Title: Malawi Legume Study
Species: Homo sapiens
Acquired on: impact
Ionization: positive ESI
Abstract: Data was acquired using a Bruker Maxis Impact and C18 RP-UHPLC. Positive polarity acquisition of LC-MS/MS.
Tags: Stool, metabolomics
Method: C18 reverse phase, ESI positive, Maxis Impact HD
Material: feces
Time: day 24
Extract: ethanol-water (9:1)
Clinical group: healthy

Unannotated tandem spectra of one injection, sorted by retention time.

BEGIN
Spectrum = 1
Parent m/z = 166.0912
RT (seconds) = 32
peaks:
84.967|1384
120.087|10000
121.092|906
131.054|887
144.001|497
149.064|483
166.091|4487
END

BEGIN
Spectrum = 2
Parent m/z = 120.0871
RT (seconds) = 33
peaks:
84.965|658
86.018|757
91.061|855
93.080|789
97.001|2236
98.982|526
120.087|10000
END

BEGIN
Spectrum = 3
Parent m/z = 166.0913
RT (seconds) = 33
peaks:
84.968|1487
120.088|10000
121.091|637
125.993|520
143.998|447
149.067|579
166.090|3743
END

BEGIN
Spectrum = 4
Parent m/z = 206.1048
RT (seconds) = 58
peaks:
118.070|802
132.088|734
142.072|787
143.075|481
144.087|802
146.066|4583
147.067|672
159.097|1245
170.064|802
188.075|10000
189.080|1223
END

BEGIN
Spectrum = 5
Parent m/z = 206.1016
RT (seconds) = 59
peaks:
118.069|1420
130.070|492
143.079|909
144.085|603
146.065|4768
147.071|510
159.098|919
170.062|408
188.076|10000
189.076|1085
END

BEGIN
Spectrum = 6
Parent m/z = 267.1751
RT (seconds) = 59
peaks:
89.113|1498
94.050|1797
137.064|10000
138.064|1617
149.022|1198
149.138|1318
162.141|1258
163.050|1857
165.061|1677
176.988|1977
183.046|1318
192.993|1318
193.025|6831
197.978|1138
203.893|1078
204.985|1558
205.904|1498
211.031|8329
212.034|1138
234.090|1558
242.880|1617
246.308|2397
246.859|2096
248.222|1378
250.093|1797
250.143|5150
257.004|1498
257.035|2995
END

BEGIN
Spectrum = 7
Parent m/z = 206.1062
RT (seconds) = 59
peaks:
118.073|782
143.076|430
144.005|401
144.088|616
146.065|2971
159.109|440
170.064|753
188.038|420
188.074|10000
189.077|978
END

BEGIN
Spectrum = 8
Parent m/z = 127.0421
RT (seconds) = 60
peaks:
82.074|505
84.966|4890
88.032|1766
102.976|1294
103.042|568
105.074|789
109.035|2808
112.001|631
116.007|789
127.045|10000
END

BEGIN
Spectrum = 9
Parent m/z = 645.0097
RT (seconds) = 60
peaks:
143.064|8614
222.969|5278
239.023|5000
265.954|6665
334.959|5835
339.090|8057
374.007|7778
381.456|6665
406.018|5835
412.220|6943
414.928|9443
433.430|5557
440.978|5835
491.096|10000
493.380|6111
496.570|6943
502.929|6665
516.925|7778
530.727|6392
560.906|8892
567.252|5000
586.366|5278
603.448|6111
641.996|5557
645.011|9165
END

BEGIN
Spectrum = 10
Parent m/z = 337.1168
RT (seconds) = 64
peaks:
128.009|5790
146.088|5790
166.975|4736
220.993|4210
249.044|5526
253.057|8156
265.964|6312
267.039|8685
274.895|4471
278.021|6841
292.884|6577
295.993|6577
299.083|6312
308.138|5000
310.944|6841
313.206|5526
321.916|10000
331.204|8156
331.232|4210
335.166|6841
END

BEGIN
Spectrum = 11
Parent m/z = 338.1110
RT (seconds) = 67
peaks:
113.040|6410
131.072|6410
136.940|4618
194.952|5131
196.961|4359
200.048|7183
214.959|5900
236.014|4618
247.039|5131
276.915|5641
282.957|4618
290.003|10000
290.930|5386
294.962|8207
303.019|6155
314.919|5386
322.153|5386
324.398|7693
329.201|5131
331.210|5900
336.055|5386
END

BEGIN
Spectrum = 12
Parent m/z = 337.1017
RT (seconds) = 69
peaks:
111.047|617
117.076|648
128.052|617
130.071|1235
132.108|957
152.989|648
179.053|525
188.924|648
197.044|555
208.105|1080
228.800|1327
241.033|555
250.925|803
250.967|741
251.904|864
257.024|555
272.076|555
276.957|648
284.993|833
292.932|864
316.128|803
331.058|895
331.213|648
331.873|1296
332.215|895
335.233|525
337.104|10000
END

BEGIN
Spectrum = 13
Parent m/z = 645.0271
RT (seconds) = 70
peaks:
129.978|5998
219.020|6247
227.989|4499
278.890|5498
323.335|7746
337.016|5749
342.042|10000
359.880|5749
373.437|5249
400.862|7998
467.954|6247
471.198|4748
483.901|6996
491.926|5498
500.844|5998
504.294|6996
521.853|6751
523.741|5998
526.836|5498
559.013|8249
564.852|6499
570.970|5000
575.022|5749
585.742|5749
586.466|6247
593.505|6247
599.172|5249
620.049|5249
END

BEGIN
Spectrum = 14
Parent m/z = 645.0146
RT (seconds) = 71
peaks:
97.031|2285
237.116|4143
245.977|5000
354.922|3285
362.353|3572
375.073|3572
395.376|3428
403.932|3713
414.861|3285
419.323|3428
430.835|3141
441.413|3141
441.780|3000
441.972|4426
483.860|3285
517.043|4287
537.000|3000
539.825|3285
562.545|4143
565.452|3141
566.485|3857
584.978|2428
586.882|3141
590.048|2713
597.794|3428
610.236|3000
624.957|3428
645.012|10000
END

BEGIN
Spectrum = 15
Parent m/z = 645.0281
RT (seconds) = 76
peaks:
235.031|6251
260.972|5247
287.951|4500
308.983|5747
313.381|10000
321.215|6998
325.386|9500
344.970|4500
363.216|7750
440.438|9500
450.486|6751
454.481|9748
458.840|3999
460.198|5000
514.870|7498
525.200|4248
540.024|5000
563.472|6751
594.531|7997
616.634|5000
622.912|5000
END

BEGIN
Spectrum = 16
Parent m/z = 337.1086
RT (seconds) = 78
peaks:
84.051|859
160.981|644
173.967|798
190.969|706
195.003|583
207.058|736
213.059|889
217.137|552
219.166|522
246.966|736
259.127|583
289.991|583
292.926|583
296.997|491
300.982|1043
304.953|767
311.165|583
313.262|736
314.142|491
323.894|552
330.857|491
337.108|10000
END

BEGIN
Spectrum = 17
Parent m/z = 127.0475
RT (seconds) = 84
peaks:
84.968|9097
102.979|847
112.975|537
113.967|819
117.033|706
120.989|706
124.977|565
127.045|10000
END

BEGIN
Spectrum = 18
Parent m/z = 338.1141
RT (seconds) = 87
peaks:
83.000|4213
142.035|3862
170.040|5266
188.106|2809
196.984|2984
203.056|3511
217.087|5266
242.911|4564
255.059|2809
255.918|4738
259.046|4035
259.901|5617
268.309|4387
272.936|3862
277.067|3335
277.998|7195
282.094|3686
297.945|4213
298.093|6142
303.161|2984
307.971|4564
311.046|6844
312.377|4213
312.912|7195
318.021|4915
331.216|10000
334.256|2809
336.148|5089
END

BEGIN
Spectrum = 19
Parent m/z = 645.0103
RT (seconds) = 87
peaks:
140.076|7999
149.060|4251
215.061|5500
250.953|6001
286.920|5500
314.847|6001
315.081|5000
332.953|4500
386.370|6001
406.898|5500
425.974|4500
458.133|6001
467.032|5500
467.839|5500
468.707|6501
474.238|7253
478.850|5500
482.976|6252
492.355|9248
500.570|5500
505.168|4500
508.836|4500
514.779|9751
532.985|5500
561.109|6998
589.877|6001
636.235|6252
645.015|10000
END

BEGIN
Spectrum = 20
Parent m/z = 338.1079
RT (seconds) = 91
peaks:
98.992|1553
111.072|1150
140.995|977
153.106|1495
174.882|1323
212.998|1150
218.036|920
232.976|920
235.992|1150
237.964|1035
239.894|977
241.083|977
250.953|977
264.974|1265
269.146|1150
287.115|1092
304.960|1035
310.943|1150
319.189|2012
321.218|1035
325.881|977
326.343|2012
328.918|1150
330.081|1495
338.103|10000
END

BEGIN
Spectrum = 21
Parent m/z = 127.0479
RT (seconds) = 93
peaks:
84.968|3865
117.034|748
127.045|10000
END

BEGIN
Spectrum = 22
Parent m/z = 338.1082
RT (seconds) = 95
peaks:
130.998|4761
145.033|6665
174.986|4286
186.931|5714
190.039|5000
193.994|6192
208.033|3810
210.042|5714
211.014|7621
218.038|7857
227.094|4761
228.108|6665
253.958|7857
267.953|6665
279.900|4525
282.141|6665
289.910|10000
297.985|5000
306.352|5951
311.188|4286
313.213|5000
313.960|3810
328.077|6665
331.203|4761
338.110|7621
END

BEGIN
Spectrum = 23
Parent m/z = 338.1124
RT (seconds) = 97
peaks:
86.975|1875
196.920|1428
198.004|1607
209.998|2232
227.080|1785
233.228|1875
239.894|1607
249.916|2411
268.880|2679
283.814|2856
312.192|2053
331.214|2142
332.209|2321
338.114|10000
END

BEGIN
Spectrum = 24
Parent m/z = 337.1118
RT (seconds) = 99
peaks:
123.901|466
149.062|596
201.011|466
224.931|622
232.876|596
235.115|596
246.030|622
259.912|699
261.904|414
261.939|777
268.966|596
273.932|1114
293.223|492
313.969|440
315.069|492
327.129|544
331.225|1140
333.890|414
335.218|1581
337.107|10000
END

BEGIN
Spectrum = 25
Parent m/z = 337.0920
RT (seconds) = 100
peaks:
84.966|5666
166.048|6332
170.962|8335
192.079|6665
208.950|8668
212.937|7004
231.048|6332
253.974|10000
290.902|7337
300.985|9667
301.958|6332
309.918|8335
311.186|7337
329.801|6332
329.989|8668
332.893|5333
END

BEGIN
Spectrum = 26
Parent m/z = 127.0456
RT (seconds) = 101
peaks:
81.040|778
82.073|778
84.967|4138
85.971|500
102.976|472
109.030|695
110.067|778
111.085|806
116.979|555
118.045|583
120.987|1111
127.044|10000
END

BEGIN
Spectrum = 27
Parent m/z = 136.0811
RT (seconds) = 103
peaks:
79.062|2820
105.040|1410
106.090|897
121.034|577
136.080|10000
END

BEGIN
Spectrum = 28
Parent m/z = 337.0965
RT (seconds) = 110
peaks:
120.077|4822
120.094|5356
130.070|3929
154.951|2856
187.077|3929
189.065|4642
198.013|5890
199.998|2856
204.014|5178
219.151|10000
223.069|3749
235.998|5000
257.042|3571
266.949|3034
267.052|3749
278.866|6785
289.061|3929
304.954|5712
306.063|4285
308.860|2856
313.172|5178
331.225|7676
335.231|3571
END

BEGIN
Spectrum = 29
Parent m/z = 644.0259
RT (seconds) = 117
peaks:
238.979|4602
278.997|4200
322.843|6801
323.009|5402
394.940|4799
417.459|6202
418.134|3601
422.880|4001
431.840|5800
435.188|3400
449.096|3400
449.396|3400
481.901|3601
509.796|4602
514.767|4602
516.526|6600
519.892|7601
523.000|5000
524.416|3400
527.619|4401
539.221|5800
543.817|4200
547.051|6801
568.232|10000
583.944|4001
607.408|4799
635.795|4602
641.673|7002
END

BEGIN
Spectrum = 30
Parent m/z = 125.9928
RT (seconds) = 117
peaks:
84.967|10000
102.986|876
120.987|1512
END

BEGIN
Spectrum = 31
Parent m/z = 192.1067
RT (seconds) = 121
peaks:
107.868|475
118.929|670
126.958|754
131.009|950
135.050|1340
140.987|587
158.028|670
162.040|754
167.979|754
174.089|587
192.105|10000
END

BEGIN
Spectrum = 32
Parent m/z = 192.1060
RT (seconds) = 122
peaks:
84.968|221
117.063|272
125.974|332
135.052|459
137.013|136
149.090|153
150.094|485
150.974|170
167.983|510
170.016|170
173.040|213
174.088|323
179.010|204
183.011|238
186.961|196
192.107|10000
END

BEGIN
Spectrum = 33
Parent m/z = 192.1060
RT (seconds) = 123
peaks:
119.974|290
134.068|274
135.049|1097
149.092|274
150.098|1342
151.103|351
162.910|503
163.089|412
167.980|274
169.045|594
173.034|488
178.986|244
179.036|290
180.064|656
192.106|10000
END

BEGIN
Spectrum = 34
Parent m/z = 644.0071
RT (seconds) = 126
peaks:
115.045|570
222.104|485
258.845|527
263.934|506
309.102|443
325.392|548
334.859|443
349.013|527
366.939|443
395.848|591
419.006|675
457.055|485
460.967|633
477.987|527
505.148|485
508.029|548
517.015|612
517.307|464
529.972|717
538.082|506
549.821|696
565.434|527
579.180|464
580.870|527
622.037|527
623.190|527
641.002|1309
644.008|10000
END

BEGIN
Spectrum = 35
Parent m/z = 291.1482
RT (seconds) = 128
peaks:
121.002|523
123.075|941
134.100|418
156.981|544
178.000|690
190.094|439
204.073|565
229.004|732
229.112|1171
230.114|732
231.055|816
233.110|690
237.968|460
241.040|1611
245.039|523
246.118|963
256.997|732
258.107|439
259.045|607
259.121|1067
261.103|1234
264.105|627
267.027|439
269.162|481
275.120|1486
276.096|460
280.138|439
291.151|10000
END

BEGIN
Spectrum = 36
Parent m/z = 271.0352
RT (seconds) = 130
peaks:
92.056|1539
108.051|626
156.017|10000
157.016|743
271.033|2957
END

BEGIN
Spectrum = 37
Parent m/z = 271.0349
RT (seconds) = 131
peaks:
92.057|1658
108.051|1569
116.033|425
156.017|10000
157.021|548
271.035|4404
END

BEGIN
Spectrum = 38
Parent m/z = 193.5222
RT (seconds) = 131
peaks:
97.945|1165
107.036|1370
107.065|1506
107.964|1918
133.072|1713
133.109|2329
135.052|10000
146.065|2192
155.996|1713
170.978|1781
171.978|1096
174.989|1849
END

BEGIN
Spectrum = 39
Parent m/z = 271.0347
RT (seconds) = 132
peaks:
92.057|1326
108.051|1576
156.017|10000
157.018|679
271.035|5024
END

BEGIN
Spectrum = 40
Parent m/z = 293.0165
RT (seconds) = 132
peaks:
114.058|613
150.081|853
166.045|800
189.172|480
191.110|427
195.052|746
195.080|560
202.110|453
226.021|560
230.124|533
236.953|773
239.250|720
249.980|693
252.158|773
252.806|480
258.001|746
259.051|560
274.235|933
286.936|613
291.058|667
293.017|10000
END

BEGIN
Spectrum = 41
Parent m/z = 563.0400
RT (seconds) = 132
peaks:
271.034|422
293.016|10000
294.018|1235
295.010|814
311.035|1144
363.013|721
END

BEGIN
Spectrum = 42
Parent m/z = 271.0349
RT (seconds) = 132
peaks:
92.057|1135
108.051|1277
156.016|10000
157.019|801
271.034|4890
END

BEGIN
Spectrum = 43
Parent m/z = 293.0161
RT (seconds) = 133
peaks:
88.045|650
120.087|383
145.072|433
156.016|367
183.011|450
186.096|450
195.023|383
207.016|333
223.030|367
261.067|283
266.894|400
281.062|400
293.017|10000
END

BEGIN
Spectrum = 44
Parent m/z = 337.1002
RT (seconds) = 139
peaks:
82.950|4400
132.000|4400
159.124|5000
172.927|5000
173.226|3399
176.083|4400
195.029|3399
198.939|3999
199.190|4201
217.925|6399
239.922|6001
247.064|3399
259.091|6399
260.979|3800
262.922|4599
267.134|4599
271.931|3999
295.001|3800
308.901|3200
316.964|10000
329.101|5199
END

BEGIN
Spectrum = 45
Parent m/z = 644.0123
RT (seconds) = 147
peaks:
229.151|874
240.062|712
254.015|777
276.931|745
280.105|712
287.162|1133
300.085|1036
345.921|906
355.195|745
374.831|971
425.487|971
428.425|647
438.243|842
440.710|939
449.377|1521
453.402|647
473.861|745
485.909|1036
487.926|647
547.003|809
559.479|1133
561.424|874
570.443|712
570.904|1586
575.551|777
602.031|1230
641.012|1327
644.018|10000
END

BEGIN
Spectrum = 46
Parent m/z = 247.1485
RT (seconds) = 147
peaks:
112.117|4421
119.058|2517
129.147|6260
138.999|1700
142.081|1565
146.043|1632
155.119|6938
166.098|1632
167.005|2313
168.096|1700
177.023|1837
179.041|1769
181.009|2245
194.000|1565
202.965|2313
203.100|3809
203.238|1632
209.023|1769
210.105|3198
218.131|2109
219.066|1632
222.929|1700
222.993|1837
229.050|1769
229.211|5645
239.105|1837
243.012|1837
247.148|10000
END

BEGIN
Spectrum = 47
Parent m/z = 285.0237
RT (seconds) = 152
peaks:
92.056|1521
108.051|1281
130.025|473
156.017|10000
157.020|1136
234.049|519
285.022|5532
END

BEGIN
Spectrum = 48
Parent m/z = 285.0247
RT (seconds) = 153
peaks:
93.063|434
108.053|1442
110.066|459
120.054|688
130.024|765
131.024|459
135.120|548
156.016|10000
157.017|548
158.021|408
191.973|421
206.142|497
234.049|1122
262.035|510
268.886|434
280.051|599
282.061|408
285.022|4260
END

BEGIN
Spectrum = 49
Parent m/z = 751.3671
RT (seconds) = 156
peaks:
127.049|1274
138.061|4150
168.067|4673
199.109|2549
204.090|8594
204.138|1144
216.112|1111
217.086|1078
252.149|1013
255.167|980
312.192|1896
335.982|1046
347.197|980
366.143|10000
368.173|1144
487.783|1046
533.950|1111
535.270|1144
545.291|6504
545.686|980
546.306|980
560.412|1536
589.808|1078
590.113|1111
598.682|980
645.052|980
659.802|1144
751.362|1340
END

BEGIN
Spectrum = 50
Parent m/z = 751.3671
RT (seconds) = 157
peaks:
91.049|858
138.060|3833
144.072|858
168.073|3035
169.070|958
181.105|699
186.082|1876
187.082|638
199.081|898
204.092|4412
206.099|1177
284.208|699
294.179|619
366.141|10000
367.141|1616
398.255|638
408.176|638
427.257|759
484.303|619
510.362|638
512.212|699
517.138|778
545.298|2654
546.295|998
670.337|1357
670.836|858
671.344|1277
751.364|1338
END

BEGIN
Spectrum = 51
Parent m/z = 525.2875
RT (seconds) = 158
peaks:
144.996|784
205.065|757
206.146|1000
212.001|622
247.844|676
267.028|622
271.888|838
287.931|811
313.046|784
317.997|594
331.374|622
332.219|594
343.811|676
360.131|594
362.850|1054
386.932|649
392.809|649
401.927|919
419.102|649
421.471|757
436.069|703
437.472|919
444.871|594
454.461|594
479.244|919
482.199|703
484.124|594
525.283|10000
END
